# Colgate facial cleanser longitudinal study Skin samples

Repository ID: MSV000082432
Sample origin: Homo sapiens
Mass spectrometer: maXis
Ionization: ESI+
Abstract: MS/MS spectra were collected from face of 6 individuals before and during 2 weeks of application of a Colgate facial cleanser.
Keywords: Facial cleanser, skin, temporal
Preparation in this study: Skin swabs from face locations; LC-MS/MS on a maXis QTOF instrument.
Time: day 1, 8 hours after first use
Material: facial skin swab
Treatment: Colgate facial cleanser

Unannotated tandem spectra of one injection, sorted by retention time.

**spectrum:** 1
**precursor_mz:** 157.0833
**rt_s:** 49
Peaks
  99.076, Intensität 69
  110.072, Intensität 239
  116.979, Intensität 55
  125.023, Intensität 148
  130.009, Intensität 142
  157.083, Intensität 999

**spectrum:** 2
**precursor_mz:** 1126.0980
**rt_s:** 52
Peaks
  188.069, Intensität 378
  203.138, Intensität 33
  205.097, Intensität 999
  206.100, Intensität 125
  220.991, Intensität 40
  677.961, Intensität 44
  789.984, Intensität 39
  922.013, Intensität 403
  922.358, Intensität 31
  923.031, Intensität 62

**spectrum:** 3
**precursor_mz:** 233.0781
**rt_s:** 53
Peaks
  116.071, Intensität 58
  133.105, Intensität 104
  169.137, Intensität 27
  209.129, Intensität 20
  215.139, Intensität 42
  217.112, Intensität 87
  223.003, Intensität 42
  233.075, Intensität 999

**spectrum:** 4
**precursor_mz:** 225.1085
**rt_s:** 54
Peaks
  111.078, Intensität 56
  113.962, Intensität 51
  141.959, Intensität 97
  159.972, Intensität 99
  166.056, Intensität 72
  180.014, Intensität 92
  190.134, Intensität 102
  198.003, Intensität 131
  209.184, Intensität 72
  225.110, Intensität 999

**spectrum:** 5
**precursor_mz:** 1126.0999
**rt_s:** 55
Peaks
  188.070, Intensität 546
  189.071, Intensität 80
  205.097, Intensität 999
  206.102, Intensität 88
  207.099, Intensität 39
  453.953, Intensität 43
  789.991, Intensität 29
  922.014, Intensität 391
  923.012, Intensität 62
  924.015, Intensität 27

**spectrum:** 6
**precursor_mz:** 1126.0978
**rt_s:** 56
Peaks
  188.069, Intensität 473
  203.072, Intensität 25
  205.096, Intensität 999
  206.100, Intensität 153
  651.229, Intensität 26
  677.976, Intensität 25
  790.997, Intensität 22
  922.005, Intensität 257
  923.005, Intensität 24
  924.030, Intensität 23

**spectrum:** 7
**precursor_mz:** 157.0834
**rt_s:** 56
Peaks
  110.078, Intensität 122
  139.076, Intensität 166
  157.085, Intensität 999

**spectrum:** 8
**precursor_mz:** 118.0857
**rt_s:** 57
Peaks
  75.026, Intensität 295
  112.953, Intensität 274
  118.083, Intensität 999

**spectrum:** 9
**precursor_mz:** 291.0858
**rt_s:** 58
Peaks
  85.107, Intensität 166
  123.045, Intensität 300
  139.038, Intensität 647
  169.054, Intensität 193
  194.044, Intensität 159
  211.058, Intensität 176
  266.905, Intensität 203
  273.067, Intensität 181
  275.109, Intensität 149
  291.083, Intensität 999

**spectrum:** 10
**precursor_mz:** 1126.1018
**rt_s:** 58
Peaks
  188.070, Intensität 436
  189.074, Intensität 49
  199.098, Intensität 17
  205.096, Intensität 999
  205.173, Intensität 21
  206.099, Intensität 84
  922.017, Intensität 146
  923.005, Intensität 77
  924.028, Intensität 24
  1081.999, Intensität 18

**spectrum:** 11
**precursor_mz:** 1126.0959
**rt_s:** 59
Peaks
  159.091, Intensität 39
  170.064, Intensität 34
  188.069, Intensität 591
  189.071, Intensität 59
  203.051, Intensität 35
  205.098, Intensität 999
  206.101, Intensität 133
  922.009, Intensität 345
  923.000, Intensität 74
  943.981, Intensität 53

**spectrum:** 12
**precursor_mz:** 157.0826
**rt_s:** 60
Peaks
  111.073, Intensität 110
  125.004, Intensität 87
  157.085, Intensität 999

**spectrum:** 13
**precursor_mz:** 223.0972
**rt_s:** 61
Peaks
  97.971, Intensität 135
  120.081, Intensität 243
  143.100, Intensität 121
  163.100, Intensität 141
  166.084, Intensität 123
  177.970, Intensität 128
  182.071, Intensität 179
  205.131, Intensität 110
  206.106, Intensität 128
  223.093, Intensität 999

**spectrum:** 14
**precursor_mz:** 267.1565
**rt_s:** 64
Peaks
  160.989, Intensität 142
  163.153, Intensität 130
  166.089, Intensität 152
  171.047, Intensität 183
  176.114, Intensität 128
  207.060, Intensität 152
  221.149, Intensität 190
  235.208, Intensität 164
  251.178, Intensität 133
  267.155, Intensität 999

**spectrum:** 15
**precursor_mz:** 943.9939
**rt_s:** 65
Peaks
  175.007, Intensität 70
  315.108, Intensität 52
  331.991, Intensität 81
  533.134, Intensität 49
  636.027, Intensität 48
  693.279, Intensität 50
  717.985, Intensität 49
  839.200, Intensität 43
  854.090, Intensität 46
  944.002, Intensität 999

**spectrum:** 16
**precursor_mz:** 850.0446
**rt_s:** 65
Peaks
  218.986, Intensität 157
  279.079, Intensität 148
  298.175, Intensität 155
  319.942, Intensität 166
  524.944, Intensität 148
  636.016, Intensität 130
  675.982, Intensität 217
  720.811, Intensität 135
  807.999, Intensität 999
  850.044, Intensität 712

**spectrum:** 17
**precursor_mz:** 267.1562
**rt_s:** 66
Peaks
  83.087, Intensität 167
  105.035, Intensität 167
  156.997, Intensität 148
  157.092, Intensität 157
  162.966, Intensität 115
  169.192, Intensität 186
  231.079, Intensität 140
  239.135, Intensität 121
  249.163, Intensität 196
  267.156, Intensität 999

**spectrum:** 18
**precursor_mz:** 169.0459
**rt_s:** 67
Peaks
  109.063, Intensität 211
  142.104, Intensität 133
  152.068, Intensität 54
  169.047, Intensität 999

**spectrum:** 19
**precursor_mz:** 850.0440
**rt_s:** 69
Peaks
  245.938, Intensität 161
  409.191, Intensität 127
  431.946, Intensität 140
  452.931, Intensität 134
  635.976, Intensität 143
  675.971, Intensität 347
  695.992, Intensität 135
  808.001, Intensität 999
  809.023, Intensität 147
  850.044, Intensität 621

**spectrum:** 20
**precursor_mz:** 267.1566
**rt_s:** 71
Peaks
  121.097, Intensität 133
  139.040, Intensität 133
  147.091, Intensität 158
  209.077, Intensität 266
  213.114, Intensität 225
  233.227, Intensität 256
  243.057, Intensität 228
  250.083, Intensität 234
  265.142, Intensität 243
  267.155, Intensität 999

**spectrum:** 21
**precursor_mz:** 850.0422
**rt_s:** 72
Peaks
  245.935, Intensität 198
  246.912, Intensität 179
  300.923, Intensität 160
  379.092, Intensität 179
  392.915, Intensität 155
  523.950, Intensität 189
  562.975, Intensität 162
  675.970, Intensität 155
  807.996, Intensität 999
  850.051, Intensität 675

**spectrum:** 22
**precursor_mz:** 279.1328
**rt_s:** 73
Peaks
  116.070, Intensität 272
  119.051, Intensität 176
  137.076, Intensität 163
  177.099, Intensität 140
  216.085, Intensität 148
  219.056, Intensität 158
  219.143, Intensität 140
  262.197, Intensität 186
  277.211, Intensität 173
  279.129, Intensität 999

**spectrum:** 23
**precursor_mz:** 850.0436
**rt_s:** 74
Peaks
  175.982, Intensität 145
  237.936, Intensität 123
  327.973, Intensität 115
  431.942, Intensität 116
  543.957, Intensität 175
  583.980, Intensität 131
  612.066, Intensität 107
  675.974, Intensität 326
  808.003, Intensität 999
  809.002, Intensität 134

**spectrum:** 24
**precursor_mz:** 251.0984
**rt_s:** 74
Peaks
  121.103, Intensität 273
  152.032, Intensität 145
  166.079, Intensität 214
  183.100, Intensität 85
  197.123, Intensität 200
  233.233, Intensität 210
  249.147, Intensität 46
  249.212, Intensität 118
  251.097, Intensität 999

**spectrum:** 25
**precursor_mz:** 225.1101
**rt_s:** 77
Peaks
  99.084, Intensität 230
  125.061, Intensität 197
  141.959, Intensität 237
  157.056, Intensität 197
  185.117, Intensität 241
  188.072, Intensität 211
  207.089, Intensität 215
  209.155, Intensität 197
  223.098, Intensität 241
  225.113, Intensität 999

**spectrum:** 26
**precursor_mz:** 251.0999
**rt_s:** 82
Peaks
  101.056, Intensität 157
  117.093, Intensität 132
  125.096, Intensität 223
  152.031, Intensität 50
  206.074, Intensität 129
  229.119, Intensität 132
  233.156, Intensität 239
  234.147, Intensität 138
  249.161, Intensität 135
  251.097, Intensität 999

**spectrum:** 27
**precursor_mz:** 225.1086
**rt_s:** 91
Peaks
  139.047, Intensität 169
  149.091, Intensität 92
  167.070, Intensität 185
  169.956, Intensität 32
  180.055, Intensität 32
  207.144, Intensität 380
  209.182, Intensität 185
  225.106, Intensität 999

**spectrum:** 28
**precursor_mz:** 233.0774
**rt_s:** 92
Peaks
  179.138, Intensität 323
  186.130, Intensität 999
  198.079, Intensität 720
  213.161, Intensität 676
  217.101, Intensität 573

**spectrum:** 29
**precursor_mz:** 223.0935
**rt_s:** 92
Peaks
  147.122, Intensität 158
  156.067, Intensität 90
  163.094, Intensität 136
  198.130, Intensität 136
  201.990, Intensität 106
  205.068, Intensität 110
  223.096, Intensität 999

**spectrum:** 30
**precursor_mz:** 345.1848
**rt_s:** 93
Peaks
  86.097, Intensität 81
  155.071, Intensität 82
  163.079, Intensität 263
  164.078, Intensität 85
  183.099, Intensität 333
  184.100, Intensität 86
  185.078, Intensität 999
  210.076, Intensität 74
  233.067, Intensität 78
  327.203, Intensität 81
